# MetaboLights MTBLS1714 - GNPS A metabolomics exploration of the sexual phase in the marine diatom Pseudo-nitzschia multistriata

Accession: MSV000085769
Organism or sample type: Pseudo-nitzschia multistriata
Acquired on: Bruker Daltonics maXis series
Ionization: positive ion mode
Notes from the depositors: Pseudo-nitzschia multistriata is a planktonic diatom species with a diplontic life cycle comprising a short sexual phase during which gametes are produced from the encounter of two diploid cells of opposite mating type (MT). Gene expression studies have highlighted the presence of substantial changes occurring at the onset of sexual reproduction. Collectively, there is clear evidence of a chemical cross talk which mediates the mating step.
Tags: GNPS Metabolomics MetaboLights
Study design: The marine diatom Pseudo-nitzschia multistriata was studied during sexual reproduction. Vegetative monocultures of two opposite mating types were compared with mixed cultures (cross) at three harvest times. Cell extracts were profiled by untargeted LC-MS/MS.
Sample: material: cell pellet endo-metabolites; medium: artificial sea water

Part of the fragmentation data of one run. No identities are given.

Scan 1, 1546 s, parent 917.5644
{503.2455; 999 / 465.2299; 889 / 885.5537; 873 / 639.2822; 680 / 886.5574; 559 / 491.2092; 476 / 504.2489; 334 / 466.2331; 311 / 479.2453; 303 / 640.2856; 268 / 488.2216; 224 / 420.2314; 222 / 607.2557; 216 / 579.2609; 200 / 492.2136; 198 / 521.2558; 189 / 447.2190; 188 / 421.2383; 177 / 887.5608; 173 / 537.2512; 157 / 493.2602; 122 / 565.2457; 115}

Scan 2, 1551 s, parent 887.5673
{575.2645; 999 / 459.2170; 891 / 885.5515; 752 / 460.2232; 568 / 473.2332; 440 / 576.2673; 440 / 887.5621; 386 / 461.2297; 290 / 445.2009; 283 / 446.2087; 231 / 433.2377; 213 / 474.2380; 209 / 869.5560; 200 / 505.2226; 199 / 431.1862; 192 / 445.2367; 190 / 487.2476; 181 / 515.2431; 172 / 447.2149; 147 / 444.2319; 141 / 459.2542; 130 / 432.1917; 123}

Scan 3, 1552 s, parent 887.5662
{575.2650; 999 / 885.5516; 763 / 459.2179; 612 / 460.2228; 462 / 576.2678; 381 / 473.2335; 334 / 887.5607; 308 / 461.2313; 233 / 445.2017; 196 / 515.2433; 160 / 487.2491; 156 / 505.2227; 145 / 474.2369; 144 / 446.2081; 143 / 445.2378; 141 / 431.1861; 135 / 433.2370; 133 / 447.2161; 127 / 869.5549; 105 / 434.2427; 82 / 577.2711; 80 / 870.5605; 74}

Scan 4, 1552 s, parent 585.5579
{585.5567; 999 / 583.5404; 111}

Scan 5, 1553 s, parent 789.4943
{789.4940; 999 / 460.2245; 225 / 445.2019; 175 / 461.2322; 146 / 431.1854; 124 / 446.2059; 123 / 433.2364; 107 / 459.2185; 100 / 447.2145; 87 / 473.2334; 64 / 533.2529; 63 / 418.2150; 58 / 417.2074; 54}

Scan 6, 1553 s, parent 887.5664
{575.2658; 999 / 885.5529; 909 / 459.2183; 657 / 460.2244; 458 / 473.2343; 405 / 576.2689; 383 / 887.5618; 349 / 461.2323; 259 / 445.2024; 209 / 446.2086; 183 / 445.2387; 172 / 474.2383; 152 / 515.2446; 151 / 433.2386; 149 / 447.2171; 144 / 487.2497; 141 / 431.1869; 135 / 505.2236; 129 / 869.5565; 126 / 431.2221; 87 / 432.1915; 87 / 444.2314; 82}

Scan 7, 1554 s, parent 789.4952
{789.4951; 999 / 461.2328; 163 / 460.2256; 161 / 445.2020; 158 / 433.2384; 139 / 446.2099; 129 / 431.1860; 113 / 459.2176; 82 / 505.2247; 81 / 447.2162; 74 / 417.2089; 61 / 533.2554; 56 / 462.2357; 54 / 434.2426; 50 / 432.1918; 46 / 419.2215; 45 / 431.2222; 43 / 403.1915; 41}

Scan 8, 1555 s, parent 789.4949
{789.4933; 999 / 445.2023; 195 / 433.2388; 177 / 460.2244; 171 / 461.2315; 156 / 431.1863; 132 / 459.2162; 111 / 446.2090; 108 / 447.2158; 91 / 505.2219; 74 / 434.2428; 69 / 431.2225; 60 / 462.2353; 59 / 533.2532; 59 / 445.2379; 51 / 417.2079; 51 / 432.1916; 48 / 418.2134; 47 / 473.2325; 45 / 419.2202; 36 / 432.2269; 36 / 433.1969; 32}

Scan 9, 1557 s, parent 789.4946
{789.4941; 999 / 460.2246; 174 / 445.2016; 165 / 431.1862; 136 / 461.2316; 135 / 433.2383; 123 / 446.2087; 120 / 447.2161; 101 / 459.2174; 98 / 434.2427; 73 / 432.1920; 70 / 417.2083; 67 / 505.2233; 59 / 431.2221; 49 / 419.2210; 48 / 462.2365; 47 / 533.2543; 46 / 432.2296; 45 / 445.2381; 44 / 474.2397; 43 / 473.2328; 42 / 418.2130; 41}

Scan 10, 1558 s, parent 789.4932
{789.4954; 999 / 460.2259; 156 / 445.2020; 150 / 461.2320; 139 / 433.2386; 120 / 446.2083; 115 / 431.1877; 112 / 447.2176; 91 / 505.2234; 71 / 432.1929; 65 / 473.2342; 64 / 459.2186; 62 / 417.2088; 60 / 533.2527; 60 / 434.2431; 55 / 445.2384; 47 / 403.1917; 47 / 419.2227; 35 / 462.2394; 34 / 446.2460; 34 / 431.2236; 32 / 432.2295; 30}

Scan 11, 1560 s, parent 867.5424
{867.5427; 999 / 593.2758; 445 / 460.2258; 430 / 799.6790; 359 / 533.2551; 290 / 461.2333; 288 / 459.2188; 268 / 800.6819; 155 / 446.2086; 151 / 445.2034; 150 / 594.2802; 149 / 505.2230; 140 / 534.2584; 132 / 431.1875; 121 / 433.2393; 114 / 447.2167; 104 / 592.2696; 87 / 432.1919; 84 / 462.2379; 80 / 473.2337; 68 / 434.2436; 67 / 801.6851; 55}

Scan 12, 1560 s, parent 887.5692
{885.5533; 999 / 575.2660; 875 / 459.2185; 585 / 460.2247; 385 / 887.5630; 363 / 473.2340; 321 / 576.2687; 305 / 461.2318; 246 / 445.2028; 212 / 446.2091; 170 / 433.2382; 159 / 515.2443; 147 / 474.2388; 138 / 447.2169; 137 / 431.1872; 135 / 869.5591; 134 / 445.2390; 127 / 505.2243; 122 / 487.2498; 122 / 462.2369; 87 / 870.5635; 82 / 434.2448; 76}

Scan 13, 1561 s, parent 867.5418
{867.5421; 999 / 460.2259; 428 / 593.2745; 367 / 533.2547; 312 / 461.2328; 296 / 799.6796; 241 / 459.2182; 238 / 505.2233; 174 / 445.2027; 167 / 433.2390; 156 / 594.2794; 149 / 800.6812; 147 / 446.2087; 139 / 447.2176; 135 / 431.1870; 112 / 534.2590; 102 / 592.2686; 96 / 432.1918; 86 / 462.2365; 76 / 434.2438; 73 / 432.2325; 61 / 506.2274; 52}

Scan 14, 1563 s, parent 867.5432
{867.5409; 999 / 460.2252; 451 / 593.2745; 433 / 533.2542; 408 / 461.2321; 402 / 459.2180; 283 / 799.6787; 213 / 445.2014; 202 / 433.2385; 182 / 594.2784; 178 / 505.2238; 173 / 447.2169; 169 / 446.2092; 153 / 431.1856; 150 / 534.2563; 143 / 800.6813; 120 / 592.2667; 116 / 432.1925; 93 / 434.2429; 91 / 462.2370; 82 / 506.2267; 61 / 473.2353; 60}

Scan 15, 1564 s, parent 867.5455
{867.5416; 999 / 460.2248; 401 / 593.2751; 370 / 533.2536; 323 / 799.6777; 301 / 461.2310; 275 / 459.2179; 216 / 445.2018; 193 / 433.2394; 183 / 534.2579; 177 / 505.2224; 159 / 800.6816; 158 / 594.2786; 143 / 447.2169; 138 / 446.2090; 126 / 431.1866; 119 / 592.2682; 110 / 432.1924; 83 / 473.2314; 82 / 462.2355; 75 / 434.2462; 56 / 477.2275; 55}

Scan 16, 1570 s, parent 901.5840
{901.5833; 999 / 623.2863; 850 / 624.2889; 325 / 473.1956; 264 / 622.2786; 225 / 487.2124; 189 / 460.2257; 165 / 561.2495; 163 / 488.2191; 142 / 475.2106; 121 / 487.2471; 113 / 473.2321; 112 / 459.2173; 104 / 431.2224; 102 / 461.2319; 98 / 474.1997; 94 / 445.2379; 93 / 474.2397; 91 / 563.2625; 83 / 488.2524; 82 / 517.2582; 82 / 533.2542; 80}

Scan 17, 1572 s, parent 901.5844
{901.5843; 999 / 623.2863; 748 / 624.2893; 271 / 473.1981; 222 / 561.2506; 175 / 487.2137; 170 / 622.2792; 138 / 461.2315; 122 / 460.2248; 116 / 533.2531; 113 / 487.2483; 108 / 488.2183; 94 / 474.2008; 89 / 445.2380; 89 / 475.2154; 81 / 459.2174; 81 / 473.2327; 77 / 489.2286; 76 / 474.2389; 74 / 517.2592; 70 / 459.2548; 63 / 417.2077; 63}

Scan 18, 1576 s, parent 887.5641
{887.5673; 999 / 460.2243; 279 / 461.2314; 212 / 459.2179; 176 / 433.2381; 164 / 447.2161; 151 / 445.2025; 139 / 431.1869; 124 / 446.2077; 102 / 434.2420; 101 / 533.2545; 96 / 473.2328; 91 / 462.2369; 89 / 505.2226; 88 / 463.2130; 80 / 445.2378; 69 / 474.2374; 61 / 885.5511; 59 / 419.2216; 57 / 593.2756; 55 / 575.2633; 55 / 432.1932; 48}

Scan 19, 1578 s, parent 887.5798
{887.5684; 999 / 460.2243; 271 / 461.2324; 226 / 459.2182; 219 / 433.2387; 196 / 445.2016; 158 / 447.2158; 139 / 446.2076; 106 / 431.1853; 104 / 434.2445; 95 / 473.2322; 89 / 505.2237; 81 / 432.1909; 66 / 533.2557; 62 / 417.2059; 60 / 593.2726; 60 / 487.2486; 55 / 885.5483; 54 / 537.2491; 54 / 432.2294; 52 / 463.2122; 49 / 462.2348; 47}

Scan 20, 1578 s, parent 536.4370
{105.0694; 999 / 145.1009; 532 / 119.0854; 522}

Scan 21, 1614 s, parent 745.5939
{745.5950; 999 / 743.5801; 48}

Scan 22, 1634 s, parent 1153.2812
{1153.2799; 999 / 1151.2805; 775}

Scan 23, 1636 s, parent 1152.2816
{1152.2826; 999 / 1151.2809; 836}

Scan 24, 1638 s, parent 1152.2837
{1152.2823; 999 / 1151.2816; 841}

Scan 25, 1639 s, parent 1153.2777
{1153.2825; 999 / 1151.2828; 743 / 226.9521; 30}

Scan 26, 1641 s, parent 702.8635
{226.9518; 999 / 90.9767; 432 / 362.9271; 220 / 294.9389; 100 / 158.9647; 81 / 430.9145; 80 / 227.9550; 41}

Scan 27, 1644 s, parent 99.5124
{87.0040; 999 / 88.0042; 466 / 72.9370; 449 / 77.9986; 388 / 97.0095; 361 / 78.9990; 249 / 81.9377; 219 / 89.0018; 197 / 96.0096; 164 / 82.9967; 158 / 57.9347; 148 / 98.0067; 143 / 55.9346; 125 / 79.9964; 96 / 59.9301; 85 / 68.9933; 64 / 83.9968; 57 / 74.9373; 49}

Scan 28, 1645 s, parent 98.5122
{87.0040; 999 / 77.9988; 542 / 72.9371; 444 / 81.9375; 232 / 88.0043; 205 / 82.9966; 192 / 96.0094; 191 / 97.0096; 139 / 55.9342; 102 / 78.9989; 92 / 57.9347; 81 / 68.9933; 72 / 86.0062; 43 / 89.0018; 39 / 79.9965; 35 / 70.9417; 33 / 96.9995; 31 / 59.9303; 28 / 74.9377; 23 / 77.0013; 21}

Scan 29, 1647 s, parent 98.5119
{87.0040; 999 / 77.9987; 475 / 72.9371; 275 / 82.9965; 227 / 81.9374; 170 / 96.0094; 161 / 88.0042; 131 / 97.0095; 84 / 78.9989; 63 / 68.9935; 58 / 55.9342; 48 / 86.0066; 43 / 96.9998; 34 / 77.0009; 34 / 89.0022; 26 / 79.9965; 21}

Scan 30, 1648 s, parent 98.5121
{87.0040; 999 / 77.9987; 545 / 82.9965; 283 / 72.9371; 230 / 81.9374; 146 / 96.0095; 145 / 88.0044; 109 / 68.9934; 92 / 55.9344; 51 / 86.0063; 45 / 78.9992; 42 / 96.9997; 41 / 97.0099; 36 / 83.9967; 25 / 77.0012; 24 / 89.0020; 22}

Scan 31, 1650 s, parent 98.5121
{87.0041; 999 / 77.9987; 604 / 82.9966; 318 / 72.9371; 315 / 81.9374; 166 / 96.0094; 163 / 68.9935; 91 / 88.0044; 82 / 78.9989; 50 / 96.9998; 47 / 97.0097; 46 / 55.9344; 45 / 77.0012; 33 / 86.0065; 30}

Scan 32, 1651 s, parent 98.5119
{87.0041; 999 / 77.9987; 598 / 82.9965; 287 / 72.9371; 250 / 81.9375; 155 / 96.0094; 143 / 68.9935; 90 / 88.0042; 65 / 86.0062; 48 / 97.0097; 44 / 55.9343; 40 / 97.0001; 39 / 78.9988; 39 / 77.0012; 33 / 70.9415; 20}

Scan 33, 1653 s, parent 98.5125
{87.0039; 999 / 77.9987; 561 / 72.9370; 280 / 82.9964; 274 / 81.9374; 167 / 96.0093; 163 / 68.9934; 99 / 86.0063; 60 / 88.0042; 55 / 55.9344; 39 / 96.9998; 34 / 77.0009; 31 / 97.0094; 27 / 89.0021; 24 / 78.9992; 22}

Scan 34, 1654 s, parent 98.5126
{87.0040; 999 / 77.9987; 493 / 72.9371; 416 / 82.9965; 250 / 81.9375; 201 / 96.0094; 165 / 55.9346; 89 / 68.9934; 67 / 88.0043; 63 / 86.0065; 55 / 78.9991; 32 / 97.0000; 29 / 97.0098; 27 / 95.9533; 24 / 57.9350; 23 / 90.9477; 23 / 70.9420; 22}

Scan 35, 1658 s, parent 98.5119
{87.0039; 999 / 77.9986; 571 / 72.9369; 273 / 82.9965; 270 / 96.0093; 151 / 81.9373; 144 / 68.9934; 89 / 96.9995; 49 / 86.0064; 48 / 55.9342; 45 / 88.0043; 45 / 97.0092; 35 / 78.9992; 29}

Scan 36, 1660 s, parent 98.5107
{87.0039; 999 / 77.9986; 500 / 72.9370; 442 / 81.9372; 237 / 82.9965; 192 / 96.0094; 184 / 55.9344; 100 / 86.0064; 51 / 68.9935; 50 / 90.9481; 41 / 88.0040; 39 / 97.0001; 38 / 97.0091; 37 / 77.0014; 26 / 78.9992; 23}

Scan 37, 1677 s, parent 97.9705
{87.0041; 999 / 77.9987; 377 / 96.0094; 255 / 72.9371; 254 / 81.9374; 247 / 82.9965; 130 / 55.9342; 71 / 86.0065; 65 / 88.0045; 39}
